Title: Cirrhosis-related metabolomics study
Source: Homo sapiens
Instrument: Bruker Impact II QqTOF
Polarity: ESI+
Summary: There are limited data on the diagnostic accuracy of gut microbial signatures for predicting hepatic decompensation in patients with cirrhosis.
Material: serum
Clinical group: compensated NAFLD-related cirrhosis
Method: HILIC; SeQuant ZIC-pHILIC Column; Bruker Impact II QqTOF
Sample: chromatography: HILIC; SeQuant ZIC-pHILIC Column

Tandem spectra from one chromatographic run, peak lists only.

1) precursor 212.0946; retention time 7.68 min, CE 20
212.0932 100

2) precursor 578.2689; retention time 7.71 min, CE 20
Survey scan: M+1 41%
578.2689 100
385.2071 76

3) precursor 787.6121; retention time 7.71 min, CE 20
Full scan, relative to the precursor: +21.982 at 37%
787.6045 37
785.5942 28
784.5820 26
184.0713 100

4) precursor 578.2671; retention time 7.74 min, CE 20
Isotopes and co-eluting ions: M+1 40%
578.2693 100
385.2086 87
103.0396 21

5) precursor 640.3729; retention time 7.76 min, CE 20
640.3668 100

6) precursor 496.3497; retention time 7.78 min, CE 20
478.3299 8
185.0750 6
184.0717 100
105.1107 5
104.1076 89
86.0964 5

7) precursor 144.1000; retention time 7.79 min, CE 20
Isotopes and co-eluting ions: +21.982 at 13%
144.1004 100
130.0493 13
98.0975 12
84.0814 18
84.0451 15

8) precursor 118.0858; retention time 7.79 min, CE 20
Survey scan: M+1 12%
118.0863 100

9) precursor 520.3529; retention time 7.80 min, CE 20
502.3280 5
185.0760 5
184.0716 100
104.1079 95
86.0970 6

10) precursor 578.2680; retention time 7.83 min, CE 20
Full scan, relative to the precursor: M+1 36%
578.2656 100
386.2134 14
385.2085 80
177.1101 12
133.0847 24
103.0392 35

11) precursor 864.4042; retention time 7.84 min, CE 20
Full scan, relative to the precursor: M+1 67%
864.4086 100

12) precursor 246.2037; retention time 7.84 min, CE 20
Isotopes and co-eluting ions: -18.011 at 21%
246.2060 100
88.0756 32

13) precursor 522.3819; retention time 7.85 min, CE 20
520.3408 72
185.0750 5
184.0718 100
105.1110 5
104.1075 92
86.0964 5

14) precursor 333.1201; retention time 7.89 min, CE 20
333.1169 100
275.1111 12

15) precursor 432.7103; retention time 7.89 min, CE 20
119.0845 100

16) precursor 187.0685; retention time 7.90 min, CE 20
84.0447 100

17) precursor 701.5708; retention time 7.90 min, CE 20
185.0749 4
184.0717 100

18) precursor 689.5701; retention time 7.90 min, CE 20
689.5621 57
184.0734 100

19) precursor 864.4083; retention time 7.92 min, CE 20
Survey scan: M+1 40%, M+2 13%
864.4086 100
747.3394 6
576.2662 9
489.2329 6
418.1970 9

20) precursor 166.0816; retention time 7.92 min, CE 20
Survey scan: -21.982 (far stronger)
166.0846 61
120.0813 100

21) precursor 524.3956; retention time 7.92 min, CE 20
522.3560 83
506.3601 6
504.3441 5
185.0743 5
184.0716 98
105.1115 5
104.1078 100
86.0967 4

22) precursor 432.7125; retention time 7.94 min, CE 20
144.0998 100

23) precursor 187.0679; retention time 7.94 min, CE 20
130.0483 20
84.0450 100

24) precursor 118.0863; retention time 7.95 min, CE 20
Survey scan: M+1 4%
118.0858 100

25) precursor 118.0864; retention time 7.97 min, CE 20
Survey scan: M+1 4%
118.0862 100

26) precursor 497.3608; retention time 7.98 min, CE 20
478.3305 8
185.0746 7
184.0718 100
105.1102 4
104.1076 91
86.0965 7

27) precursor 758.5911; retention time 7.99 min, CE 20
184.0711 100

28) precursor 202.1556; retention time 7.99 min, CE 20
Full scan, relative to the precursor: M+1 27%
187.0678 8
145.1043 9
144.1006 100
84.0447 15

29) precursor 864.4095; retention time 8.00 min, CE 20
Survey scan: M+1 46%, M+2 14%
864.4077 100
747.3333 6
690.3143 5
576.2690 9
489.2285 5
447.2262 4
418.1970 10

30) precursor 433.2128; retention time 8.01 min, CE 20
144.1015 84
119.0861 100

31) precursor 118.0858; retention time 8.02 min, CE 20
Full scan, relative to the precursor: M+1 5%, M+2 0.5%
118.0860 100

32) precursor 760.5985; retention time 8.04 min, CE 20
758.5702 100
184.0717 98

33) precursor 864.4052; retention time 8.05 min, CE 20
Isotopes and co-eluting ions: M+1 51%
864.4085 100
690.3065 6
576.2708 11
489.2328 6
418.1927 9

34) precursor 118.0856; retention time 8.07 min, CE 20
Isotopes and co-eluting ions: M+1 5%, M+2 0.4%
118.0856 100

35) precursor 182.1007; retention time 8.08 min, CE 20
69.0336 100

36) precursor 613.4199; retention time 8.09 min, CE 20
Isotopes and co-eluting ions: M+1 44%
613.4210 40
497.3454 30
496.3417 100

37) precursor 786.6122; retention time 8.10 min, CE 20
784.5856 69
783.5737 27
184.0715 100

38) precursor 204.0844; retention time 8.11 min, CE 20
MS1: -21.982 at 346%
187.0698 31
144.1025 62
84.0451 100
76.0398 17

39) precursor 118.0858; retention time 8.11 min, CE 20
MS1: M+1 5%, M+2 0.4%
118.0858 100

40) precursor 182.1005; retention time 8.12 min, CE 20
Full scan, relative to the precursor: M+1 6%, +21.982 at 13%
69.0335 100

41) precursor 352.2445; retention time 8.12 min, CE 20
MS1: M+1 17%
235.1646 38
119.0895 6
118.0856 100

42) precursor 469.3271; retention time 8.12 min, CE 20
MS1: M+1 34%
352.2475 20
236.1678 13
235.1649 100
118.0857 63

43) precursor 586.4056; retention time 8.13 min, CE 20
469.3219 27
352.2466 80
235.1648 100

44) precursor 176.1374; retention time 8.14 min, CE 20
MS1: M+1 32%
119.0892 6
118.0858 100

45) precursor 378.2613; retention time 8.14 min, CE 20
265.2712 21
264.2690 76
261.1822 55
144.1003 100
118.0857 81

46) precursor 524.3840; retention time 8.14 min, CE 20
522.3566 90
506.3608 6
258.1103 6
185.0762 7
184.0719 99
105.1105 6
104.1075 100

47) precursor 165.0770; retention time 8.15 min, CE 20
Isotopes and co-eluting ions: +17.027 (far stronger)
120.0798 100

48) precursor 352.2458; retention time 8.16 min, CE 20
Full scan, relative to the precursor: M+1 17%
236.1687 4
235.1647 38
119.0891 6
118.0857 100

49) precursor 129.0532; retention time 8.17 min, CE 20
84.0810 100

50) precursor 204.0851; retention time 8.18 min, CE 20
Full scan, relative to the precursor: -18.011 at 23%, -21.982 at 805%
138.0522 43
84.0443 100

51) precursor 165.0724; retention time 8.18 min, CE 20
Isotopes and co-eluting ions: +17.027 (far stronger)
120.0805 100
